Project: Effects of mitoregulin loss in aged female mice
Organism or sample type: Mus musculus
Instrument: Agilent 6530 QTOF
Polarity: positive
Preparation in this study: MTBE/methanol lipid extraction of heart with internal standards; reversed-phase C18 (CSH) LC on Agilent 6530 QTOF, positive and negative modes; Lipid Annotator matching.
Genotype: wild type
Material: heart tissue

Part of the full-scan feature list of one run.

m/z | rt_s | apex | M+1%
642.252 | 50 | 2.7e3 | -
362.246 | 50 | 2.6e3 | -
189.054 | 50 | 2.4e3 | -
483.340 | 50 | 1.9e3 | -
307.213 | 50 | 1.9e3 | -
548.375 | 51 | 2.6e4 | 65
1051.715 | 51 | 2.6e4 | 63
567.364 | 51 | 2.5e4 | 35
330.226 | 51 | 1.2e4 | 25
366.254 | 51 | 9.4e3 | 42
337.232 | 51 | 8.8e3 | -
482.237 | 51 | 3.9e3 | -
1095.740 | 51 | 2.9e3 | 70
570.388 | 51 | 2.8e3 | -
750.526 | 51 | 2.1e3 | -
794.584 | 51 | 1.8e3 | -
333.164 | 51 | 1.7e3 | -
384.181 | 51 | 1.6e3 | -
207.057 | 51 | 2.2e4 | 13
336.903 | 51 | 1.5e4 | -
125.015 | 51 | 7.2e3 | -
379.229 | 51 | 6.4e3 | -
228.230 | 51 | 5.4e3 | -
444.247 | 51 | 4.7e3 | 44
448.231 | 51 | 3.6e3 | -
1064.565 | 51 | 2.7e3 | 58
220.097 | 51 | 2.6e3 | -
493.264 | 51 | 2.3e3 | -
1070.635 | 51 | 2.3e3 | -
228.184 | 51 | 2.2e3 | -
417.232 | 51 | 1.8e3 | -
149.072 | 51 | 1.7e3 | -
655.429 | 51 | 1.7e3 | -
920.524 | 52 | 1.3e4 | 47
757.447 | 52 | 1.2e4 | 44
926.594 | 52 | 1.2e4 | 53
535.823 | 52 | 8.9e3 | 68
428.229 | 52 | 7.3e3 | -
342.876 | 52 | 6.2e3 | -
620.396 | 52 | 5.8e3 | 77
337.106 | 52 | 5.8e3 | -
310.202 | 52 | 5.2e3 | -
447.276 | 52 | 2.7e3 | 62
223.488 | 52 | 2.5e3 | -
402.283 | 52 | 2.2e3 | -
327.051 | 52 | 1.7e3 | -
370.263 | 52 | 1.7e3 | -
365.920 | 53 | 1.3e4 | -
781.389 | 53 | 1.1e4 | 40
288.217 | 53 | 8.3e3 | -
264.202 | 53 | 6.6e3 | -
528.376 | 53 | 4.2e3 | -
887.474 | 53 | 3.9e3 | 49
329.064 | 53 | 3.8e3 | -
904.549 | 53 | 3.4e3 | 52
577.370 | 53 | 3.3e3 | -
263.936 | 53 | 3.2e3 | -
876.498 | 53 | 2.5e3 | -
558.379 | 53 | 2.1e3 | -
307.209 | 53 | 2.0e3 | -
458.792 | 53 | 2.0e3 | -
838.542 | 54 | 2.0e4 | 51
399.593 | 54 | 1.4e4 | 41
611.391 | 54 | 1.2e4 | 37
421.270 | 54 | 1.0e4 | -
280.188 | 54 | 6.1e3 | 52
384.584 | 54 | 5.0e3 | -
263.686 | 54 | 4.8e3 | -
413.934 | 54 | 3.5e3 | -
670.907 | 54 | 2.9e3 | -
308.135 | 54 | 2.7e3 | -
379.730 | 54 | 2.7e3 | -
765.416 | 54 | 2.4e3 | -
618.312 | 54 | 2.2e3 | -
332.239 | 54 | 2.2e3 | -
321.894 | 54 | 2.1e3 | -
536.826 | 54 | 2.1e3 | -
572.270 | 54 | 1.7e3 | -
468.199 | 54 | 1.8e4 | -
605.893 | 54 | 1.6e4 | 44
576.369 | 54 | 1.1e4 | 72
612.241 | 54 | 7.7e3 | 32
1195.756 | 54 | 5.4e3 | 75
165.099 | 54 | 4.1e3 | -
422.265 | 54 | 2.9e3 | -
159.065 | 54 | 2.6e3 | -
470.198 | 54 | 2.6e3 | -
426.785 | 54 | 2.0e3 | 72
484.825 | 54 | 2.0e3 | -
533.870 | 54 | 2.0e3 | -
126.102 | 54 | 1.9e3 | -
296.182 | 54 | 1.7e3 | -
574.286 | 55 | 2.7e4 | 31
388.244 | 55 | 7.6e3 | -
452.232 | 55 | 5.6e3 | -
613.399 | 55 | 3.8e3 | -
216.193 | 55 | 3.3e3 | -
433.262 | 55 | 2.9e3 | -
755.432 | 55 | 2.0e3 | -
462.245 | 56 | 2.5e4 | 28
403.930 | 56 | 9.9e3 | 93
314.231 | 56 | 8.5e3 | -
405.795 | 56 | 5.4e3 | 64
423.260 | 56 | 3.5e3 | -
200.164 | 56 | 2.8e3 | -
334.234 | 56 | 2.4e3 | -
596.271 | 56 | 2.1e3 | -
282.146 | 56 | 8.4e3 | -
257.682 | 56 | 7.0e3 | -
581.379 | 56 | 4.7e3 | 41
670.406 | 56 | 3.8e3 | -
533.368 | 56 | 3.4e3 | -
671.414 | 56 | 3.0e3 | -
465.304 | 56 | 2.9e3 | -
470.325 | 56 | 2.7e3 | -
112.086 | 56 | 2.2e3 | -
294.131 | 56 | 1.6e3 | -
226.180 | 57 | 2.3e4 | 16
469.329 | 57 | 6.5e3 | -
277.106 | 57 | 5.2e3 | -
539.385 | 57 | 4.4e3 | 65
283.171 | 57 | 3.4e3 | -
393.246 | 57 | 3.0e3 | -
511.377 | 57 | 2.8e3 | -
258.189 | 57 | 2.6e3 | -
448.246 | 57 | 2.6e3 | -
785.478 | 57 | 1.9e3 | -
173.103 | 57 | 1.9e3 | -
685.460 | 57 | 1.8e3 | -
321.223 | 58 | 1.5e4 | 39
171.148 | 58 | 1.4e4 | -
625.441 | 58 | 7.1e3 | 42
214.179 | 58 | 4.7e3 | -
235.171 | 58 | 4.3e3 | -
374.224 | 58 | 3.9e3 | -
299.208 | 58 | 3.7e3 | -
237.106 | 58 | 2.7e3 | -
895.421 | 58 | 2.6e3 | -
391.010 | 58 | 2.2e3 | -
593.339 | 58 | 2.0e3 | -
677.413 | 59 | 5.8e3 | 78
515.345 | 59 | 5.3e3 | -
517.355 | 59 | 5.1e3 | 61
329.207 | 59 | 3.5e3 | -
597.408 | 59 | 3.4e3 | -
400.267 | 59 | 3.3e3 | -
881.551 | 59 | 2.2e3 | -
451.254 | 59 | 2.2e3 | -
313.224 | 59 | 1.9e3 | -
252.079 | 59 | 1.8e3 | -
982.585 | 59 | 1.8e3 | -
236.163 | 59 | 1.8e3 | -
501.258 | 59 | 1.8e3 | -
516.324 | 59 | 1.7e3 | -
520.818 | 59 | 1.6e4 | 67
328.213 | 59 | 5.5e3 | -
1040.625 | 59 | 5.0e3 | 65
437.268 | 60 | 1.9e4 | 76
429.236 | 60 | 1.7e4 | 43
751.378 | 60 | 1.2e4 | 41
585.834 | 60 | 6.8e3 | 26
657.398 | 60 | 6.2e3 | 38
586.344 | 60 | 4.8e3 | -
633.889 | 60 | 4.0e3 | 56
1310.791 | 60 | 2.8e3 | -
124.083 | 60 | 2.6e3 | -
340.248 | 60 | 2.6e3 | -
592.840 | 60 | 2.4e3 | -
857.464 | 61 | 2.0e4 | 50
1026.610 | 61 | 2.0e4 | 57
399.773 | 61 | 5.9e3 | -
735.405 | 61 | 5.6e3 | 46
422.594 | 61 | 3.4e3 | 83
268.149 | 61 | 2.6e3 | -
606.896 | 61 | 2.5e3 | -
546.339 | 61 | 2.0e3 | -
796.532 | 61 | 2.1e4 | -
292.194 | 61 | 5.6e3 | -
235.089 | 61 | 3.5e3 | -
451.945 | 61 | 3.2e3 | -
814.544 | 61 | 2.8e3 | -
1209.771 | 61 | 2.6e3 | 70
467.147 | 61 | 2.5e3 | -
800.523 | 61 | 2.3e3 | -
358.720 | 61 | 2.2e3 | -
492.801 | 61 | 2.1e3 | -
477.810 | 61 | 1.7e3 | -
266.156 | 62 | 2.5e4 | -
250.177 | 62 | 2.3e4 | 25
467.348 | 62 | 2.3e4 | 31
164.039 | 62 | 1.5e4 | -
229.195 | 62 | 1.1e4 | -
1121.720 | 62 | 5.3e3 | 68
267.156 | 62 | 4.8e3 | -
256.186 | 62 | 4.5e3 | -
211.168 | 62 | 3.8e3 | -
390.593 | 62 | 3.1e3 | -
315.297 | 62 | 2.7e3 | -
375.584 | 62 | 2.5e3 | -
752.507 | 62 | 2.3e3 | -
328.281 | 62 | 2.2e3 | -
518.352 | 62 | 2.2e3 | -
605.392 | 63 | 2.3e4 | -
384.276 | 63 | 5.3e3 | -
415.768 | 63 | 4.3e3 | -
471.072 | 63 | 3.5e3 | -
499.338 | 63 | 1.9e3 | -
329.312 | 63 | 1.9e3 | -
449.290 | 63 | 1.7e3 | -
254.093 | 64 | 2.4e4 | 17
374.580 | 64 | 2.1e4 | 68
212.163 | 64 | 5.0e3 | -
292.444 | 64 | 4.6e3 | -
377.259 | 64 | 2.7e3 | -
274.185 | 64 | 2.5e3 | -
473.072 | 64 | 2.1e3 | -
358.362 | 64 | 1.8e3 | -
268.187 | 64 | 1.8e3 | -
582.871 | 64 | 4.5e3 | -
798.535 | 64 | 3.2e3 | -
253.165 | 65 | 1.7e4 | 28
493.652 | 65 | 1.6e4 | 94
646.440 | 65 | 9.6e3 | 44
314.208 | 65 | 5.0e3 | -
647.373 | 65 | 4.5e3 | 53
613.394 | 65 | 3.6e3 | -
231.153 | 65 | 3.1e3 | -
370.491 | 65 | 2.9e3 | -
236.083 | 66 | 1.6e4 | -
342.265 | 66 | 1.3e4 | -
459.298 | 66 | 1.1e4 | -
470.793 | 66 | 5.4e3 | 61
647.366 | 66 | 4.7e3 | -
345.222 | 66 | 3.7e3 | -
240.192 | 66 | 3.5e3 | -
508.328 | 66 | 3.5e3 | 82
324.190 | 66 | 3.4e3 | -
284.182 | 66 | 2.0e3 | -
761.987 | 66 | 2.0e3 | 89
416.770 | 66 | 2.0e3 | -
455.807 | 66 | 1.8e3 | -
168.120 | 66 | 1.7e3 | -
373.994 | 66 | 1.6e3 | -
430.962 | 66 | 1.9e4 | -
344.210 | 66 | 1.7e4 | -
219.094 | 66 | 1.3e4 | 17
547.353 | 66 | 9.7e3 | -
230.155 | 66 | 7.9e3 | 29
376.763 | 66 | 5.5e3 | -
297.107 | 66 | 4.4e3 | -
225.128 | 66 | 3.7e3 | -
460.982 | 66 | 3.7e3 | -
343.262 | 66 | 3.6e3 | -
717.960 | 66 | 3.3e3 | -
742.419 | 66 | 2.8e3 | -
940.576 | 66 | 1.9e3 | -
739.974 | 67 | 1.4e4 | 91
645.939 | 67 | 1.3e4 | -
341.089 | 67 | 4.7e3 | -
478.976 | 67 | 4.2e3 | -
534.835 | 67 | 3.2e3 | 82
448.793 | 67 | 3.1e3 | -
370.743 | 67 | 2.6e3 | -
314.701 | 67 | 2.0e3 | -
864.557 | 67 | 1.9e3 | -
268.104 | 67 | 1.7e3 | -
711.407 | 68 | 2.3e4 | 39
540.862 | 68 | 1.2e4 | -
334.480 | 68 | 1.0e4 | 35
386.286 | 68 | 9.1e3 | -
498.324 | 68 | 9.0e3 | 81
446.640 | 68 | 8.8e3 | -
334.731 | 68 | 8.2e3 | 22
186.057 | 68 | 7.1e3 | -
431.631 | 68 | 6.5e3 | -
689.966 | 68 | 6.1e3 | 85
454.814 | 68 | 4.9e3 | 62
448.284 | 68 | 4.3e3 | -
352.241 | 68 | 4.0e3 | -
323.724 | 68 | 3.2e3 | -
908.619 | 68 | 2.6e3 | -
642.850 | 68 | 2.4e3 | -
345.487 | 68 | 2.3e3 | -
446.974 | 68 | 2.1e3 | -
541.666 | 68 | 2.1e3 | 105
378.213 | 68 | 1.9e3 | -
491.290 | 69 | 1.8e4 | 75
364.189 | 69 | 1.2e4 | -
924.616 | 69 | 9.7e3 | 56
746.981 | 69 | 6.4e3 | 93
360.578 | 69 | 6.0e3 | 62
366.187 | 69 | 4.3e3 | -
263.123 | 69 | 4.2e3 | -
785.480 | 69 | 3.3e3 | -
718.459 | 69 | 3.1e3 | -
323.473 | 69 | 3.0e3 | -
616.336 | 69 | 2.9e3 | -
401.200 | 69 | 2.4e3 | -
308.877 | 69 | 2.3e3 | -
546.672 | 69 | 1.9e3 | -
518.851 | 69 | 1.7e3 | -
627.387 | 69 | 1.7e4 | 37
460.647 | 69 | 7.7e3 | -
440.799 | 69 | 4.4e3 | -
981.569 | 69 | 4.2e3 | 68
741.474 | 69 | 2.8e3 | -
479.645 | 69 | 2.2e3 | -
664.386 | 69 | 2.1e3 | -
734.430 | 69 | 1.9e3 | -
570.827 | 70 | 2.0e4 | 65
662.407 | 70 | 8.7e3 | 73
727.423 | 70 | 3.3e3 | 74
212.159 | 70 | 2.7e3 | -
225.195 | 70 | 2.1e3 | -
541.861 | 70 | 1.9e3 | -
356.349 | 70 | 1.8e3 | -
546.284 | 71 | 2.5e4 | -
650.289 | 71 | 2.2e4 | 41
547.287 | 71 | 1.8e4 | -
537.261 | 71 | 1.6e4 | 39
473.289 | 71 | 1.2e4 | -
668.298 | 71 | 5.9e3 | 41
358.258 | 71 | 5.3e3 | -
528.295 | 71 | 3.5e3 | -
454.316 | 71 | 1.6e3 | -
635.316 | 72 | 1.7e4 | 49
633.301 | 72 | 2.3e3 | -
362.229 | 72 | 2.2e3 | -
368.280 | 73 | 2.2e4 | 22
1140.642 | 73 | 6.8e3 | 69
1334.892 | 73 | 3.4e3 | 80
576.295 | 73 | 2.9e3 | -
798.515 | 73 | 2.7e3 | -
484.255 | 73 | 2.1e3 | -
782.486 | 73 | 2.0e3 | -
709.306 | 73 | 1.6e3 | -
277.104 | 74 | 6.3e3 | -
279.122 | 74 | 5.4e3 | 20
269.110 | 74 | 2.1e3 | -
531.281 | 74 | 2.1e3 | -
356.284 | 74 | 1.9e3 | -
1323.803 | 74 | 1.8e3 | 75
285.290 | 74 | 1.7e3 | -
1079.710 | 74 | 4.1e3 | 68
375.254 | 74 | 1.7e3 | -
135.080 | 75 | 2.1e4 | 10
332.873 | 75 | 6.3e3 | -
367.105 | 75 | 4.3e3 | -
530.343 | 75 | 4.2e3 | -
486.287 | 75 | 2.7e3 | -
145.049 | 75 | 2.3e3 | -
412.306 | 75 | 2.1e3 | -
344.279 | 76 | 2.6e4 | 20
250.118 | 76 | 2.3e4 | -
476.268 | 76 | 6.4e3 | 30
664.325 | 76 | 5.4e3 | 49
127.039 | 76 | 4.8e3 | -
374.260 | 76 | 3.5e3 | -
758.482 | 76 | 2.9e3 | 48
580.360 | 76 | 2.6e3 | -
147.066 | 76 | 2.2e3 | -
483.250 | 76 | 6.0e3 | -
835.424 | 76 | 4.2e3 | 54
420.268 | 76 | 2.1e3 | -
531.313 | 76 | 1.7e3 | -
532.321 | 77 | 1.2e4 | -
447.789 | 77 | 6.6e3 | -
894.569 | 77 | 5.6e3 | 56
1309.788 | 77 | 4.2e3 | 78
333.207 | 77 | 3.9e3 | 45
251.125 | 77 | 3.5e3 | -
283.165 | 77 | 3.2e3 | -
256.223 | 77 | 2.5e3 | -
388.302 | 77 | 2.5e3 | -
328.209 | 77 | 2.0e3 | -
170.055 | 77 | 1.7e3 | -
288.290 | 78 | 8.0e3 | -
681.356 | 78 | 1.8e3 | -
165.049 | 78 | 1.7e3 | -
531.997 | 78 | 1.1e4 | -
409.341 | 78 | 2.8e3 | -
388.251 | 78 | 1.7e3 | -
459.251 | 79 | 1.3e4 | -
797.519 | 79 | 1.1e4 | -
796.989 | 79 | 9.9e3 | 50
398.999 | 79 | 2.2e3 | -
819.002 | 79 | 1.6e3 | -
661.387 | 80 | 2.6e3 | -
441.306 | 80 | 1.8e3 | -
251.181 | 80 | 1.7e3 | -
774.976 | 80 | 1.6e3 | 104
289.292 | 80 | 1.6e3 | -
531.663 | 81 | 1.1e4 | 19
750.526 | 81 | 3.2e3 | 49
677.417 | 81 | 1.8e3 | 77
250.847 | 81 | 1.7e3 | -
375.768 | 81 | 2.2e4 | 47
1448.922 | 82 | 7.2e3 | 82
465.778 | 82 | 4.6e3 | 59
402.229 | 82 | 1.9e3 | -
